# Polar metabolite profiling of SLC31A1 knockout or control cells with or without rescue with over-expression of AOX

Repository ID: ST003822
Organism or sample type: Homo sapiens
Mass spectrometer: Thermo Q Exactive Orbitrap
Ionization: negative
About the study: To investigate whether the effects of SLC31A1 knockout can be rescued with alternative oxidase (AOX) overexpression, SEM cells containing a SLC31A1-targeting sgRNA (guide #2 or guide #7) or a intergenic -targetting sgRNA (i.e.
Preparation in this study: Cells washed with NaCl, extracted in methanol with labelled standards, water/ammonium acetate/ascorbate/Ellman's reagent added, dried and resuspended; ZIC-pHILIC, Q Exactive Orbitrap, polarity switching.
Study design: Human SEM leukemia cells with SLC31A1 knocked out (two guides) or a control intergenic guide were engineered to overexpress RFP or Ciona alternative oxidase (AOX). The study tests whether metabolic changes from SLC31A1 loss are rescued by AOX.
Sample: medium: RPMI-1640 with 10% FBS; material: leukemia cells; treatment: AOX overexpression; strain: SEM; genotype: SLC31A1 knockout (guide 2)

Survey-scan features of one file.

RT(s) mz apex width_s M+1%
93 276.988 8.8e5 9 12
93 275.979 8.1e5 9 -
93 766.547 8.1e5 28 58
93 297.154 7.8e5 9 19
93 260.993 5.7e5 8 18
93 420.034 5.4e5 10 22
93 722.518 5.2e5 10 53
93 224.003 5.1e5 6 -
93 284.260 4.5e5 7 -
93 764.530 4.3e5 9 72
93 748.534 4.3e5 9 47
93 786.535 4.1e5 9 -
93 312.291 3.9e5 9 17
93 742.543 3.6e5 48 37
93 760.520 3.3e5 10 38
93 861.557 2.9e5 10 48
93 312.172 2.3e5 8 -
93 626.275 2.0e5 6 -
93 108.003 1.9e5 6 -
93 328.287 1.6e5 7 -
93 341.061 1.5e5 6 -
93 225.010 1.4e5 7 -
93 334.001 1.4e5 24 -
93 434.310 1.3e5 7 -
93 289.024 1.1e5 7 -
93 416.948 1.0e5 9 -
93 945.363 1.0e5 6 -
93 353.975 9.9e4 6 -
93 229.987 9.9e4 10 -
93 120.999 9.8e4 6 -
93 316.011 8.8e4 12 -
93 340.204 8.5e4 12 -
93 253.217 8.3e4 12 -
93 94.113 7.8e4 12 -
93 282.252 7.7e4 17 -
93 154.994 7.0e4 7 -
93 268.983 6.7e4 5 -
94 364.988 1.5e6 9 16
94 248.080 3.2e5 10 40
94 426.989 2.4e5 7 -
94 269.249 2.4e5 9 -
94 422.765 1.8e5 10 -
94 383.000 1.7e5 9 -
94 318.999 1.7e5 9 -
94 506.979 1.6e5 9 -
94 363.978 1.3e5 11 -
94 347.035 1.5e6 9 16
94 265.029 1.0e6 7 14
94 180.013 7.8e5 10 -
94 798.255 5.2e5 9 -
94 750.551 4.8e5 50 57
94 259.984 4.6e5 7 -
94 870.593 4.2e5 28 55
94 391.025 4.2e5 9 15
94 212.003 4.1e5 33 -
94 168.966 3.3e5 10 -
94 447.136 3.2e5 9 26
94 305.019 3.1e5 6 -
94 151.981 3.0e5 10 -
94 842.563 2.9e5 21 56
94 485.992 2.8e5 8 -
94 122.991 2.7e5 7 -
94 241.218 2.4e5 4 -
94 94.753 2.2e5 12 -
94 185.969 2.1e5 45 -
94 179.017 2.0e5 19 -
94 105.751 2.0e5 13 -
94 257.990 2.0e5 6 -
94 423.225 1.9e5 7 -
94 896.608 1.9e5 12 -
94 337.013 1.9e5 9 -
94 378.805 1.9e5 9 -
94 746.517 1.6e5 10 -
94 738.511 1.5e5 10 -
94 892.576 1.5e5 13 -
94 845.582 1.4e5 16 -
94 828.580 1.4e5 10 -
94 894.592 1.4e5 16 -
94 336.328 1.4e5 13 -
94 154.985 1.0e5 9 -
94 289.980 1.0e5 9 -
94 239.129 8.9e4 16 -
94 223.029 8.9e4 14 -
94 536.505 7.8e4 8 -
94 341.180 7.2e4 5 -
94 228.205 6.9e4 8 -
96 408.981 7.8e5 24 20
96 281.249 3.4e5 16 -
96 336.019 2.3e5 7 -
96 290.991 1.9e5 9 -
96 388.062 1.2e5 8 -
96 868.578 4.4e5 15 66
96 698.563 1.0e5 12 -
96 288.016 9.4e4 7 -
96 225.928 8.8e4 13 -
96 740.527 7.8e4 6 -
97 293.176 1.4e6 18 20
97 378.957 4.6e5 17 -
97 818.561 5.4e5 24 52
97 227.202 3.1e5 28 -
